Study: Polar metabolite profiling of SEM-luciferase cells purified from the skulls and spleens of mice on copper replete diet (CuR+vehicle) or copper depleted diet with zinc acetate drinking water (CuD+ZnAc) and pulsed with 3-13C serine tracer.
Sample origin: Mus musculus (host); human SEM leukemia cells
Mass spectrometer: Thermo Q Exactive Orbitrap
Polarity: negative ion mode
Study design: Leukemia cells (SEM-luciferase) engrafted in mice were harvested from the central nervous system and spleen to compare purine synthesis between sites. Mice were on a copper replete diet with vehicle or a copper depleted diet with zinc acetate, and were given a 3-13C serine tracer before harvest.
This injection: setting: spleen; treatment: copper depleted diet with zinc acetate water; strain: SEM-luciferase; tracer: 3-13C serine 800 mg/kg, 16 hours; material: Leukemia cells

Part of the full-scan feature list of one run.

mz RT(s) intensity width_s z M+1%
111.009 620 7.1e6 25 - -
135.030 624 2.4e8 20 1 5
207.015 624 5.1e7 18 1 7
96.970 624 1.3e7 6 - -
423.024 625 1.5e8 15 1 14
422.027 625 3.8e7 14 - -
565.050 628 3.7e7 13 1 19
94.981 628 1.2e7 14 - -
106.996 629 1.5e7 17 - -
282.021 631 7.6e6 14 2 21
261.949 634 5.5e6 18 1 9
264.474 635 6.8e6 16 - -
625.938 635 3.6e6 15 1 25
516.974 636 6.2e6 12 2 47
505.990 637 7.0e7 14 1 14
263.476 637 5.8e7 16 2 25
527.959 637 5.4e7 15 1 29
426.023 637 2.3e7 15 1 15
363.039 637 1.1e7 16 1 14
284.979 637 4.7e6 13 2 30
392.905 637 4.7e6 15 1 19
545.969 637 3.9e6 14 1 23
362.052 637 3.8e6 15 1 11
346.057 637 3.7e6 23 - -
402.996 639 1.7e7 14 1 11
134.048 639 7.5e6 22 1 8
78.959 639 4.0e6 20 - -
140.012 641 4.2e6 20 - -
132.031 642 5.8e6 13 1 5
128.036 643 1.1e7 13 - -
175.036 643 4.4e6 8 1 8
129.020 648 9.1e6 12 - -
111.009 648 4.2e6 5 - -
127.004 649 3.7e6 87 - -
111.009 653 3.9e6 5 - -
118.999 656 1.6e7 13 1 3
111.009 658 3.8e6 13 - -
128.036 665 1.1e7 15 - -
402.012 665 5.0e6 14 1 12
198.004 670 1.5e7 59 - -
267.036 672 5.8e6 15 1 9
313.005 673 4.1e6 16 1 7
88.988 675 5.6e7 5 - -
209.031 675 1.5e7 16 1 7
165.041 676 2.6e7 16 1 5
128.036 678 9.4e6 8 - -
307.012 679 7.8e6 12 1 9
88.988 682 1.3e8 10 1 3
220.940 682 1.4e7 10 1 3
210.973 682 4.1e6 15 - -
128.036 689 1.0e7 7 - -
135.030 689 7.2e6 347 - -
96.960 689 6.5e6 7 - -
409.044 690 5.4e6 16 - -
96.970 690 4.3e6 13 - -
611.148 690 3.7e6 12 1 29
128.036 693 1.1e7 31 - -
96.960 695 1.2e7 7 - -
154.015 700 4.1e7 17 1 7
216.015 700 1.4e7 17 1 7
123.009 700 6.9e6 7 1 7
124.017 700 6.3e6 15 1 7
333.047 700 3.9e6 28 1 13
125.025 701 4.5e6 17 1 8
96.970 704 4.0e6 92 - -
111.009 705 7.8e6 8 - -
191.020 706 1.2e8 19 1 7
442.018 707 5.8e6 14 1 16
482.962 708 1.9e7 13 1 10
111.009 708 8.9e6 30 1 8
504.932 709 1.6e7 14 1 24
251.962 709 1.3e7 15 2 22
402.996 709 4.7e6 14 1 13
155.993 715 1.8e7 7 - -
94.981 715 1.1e7 12 - -
110.991 716 1.2e7 7 1 7
108.992 716 4.8e6 20 - -
338.990 716 4.6e6 17 1 9
108.000 718 6.3e6 22 - -
152.989 719 1.0e7 20 1 20
197.978 719 6.2e6 20 - -
197.980 719 4.8e6 23 - -
153.997 720 4.1e8 23 1 7
106.996 721 1.0e8 23 - -
123.999 721 5.8e7 22 1 6
136.994 721 5.8e6 19 1 8
198.986 721 4.8e6 19 - -
197.987 722 9.9e8 20 1 8
213.982 722 3.6e7 24 1 8
110.991 722 1.2e7 13 - -
122.991 722 9.1e6 19 - -
138.986 722 4.4e6 21 - -
151.994 722 4.3e6 16 1 9
168.984 722 3.6e6 20 - -
155.993 727 1.4e7 9 - -
481.979 729 5.2e6 13 1 10
251.470 730 6.3e6 13 2 23
129.020 731 1.9e7 19 1 5
173.009 733 1.6e7 16 1 8
94.981 736 1.1e7 114 - -
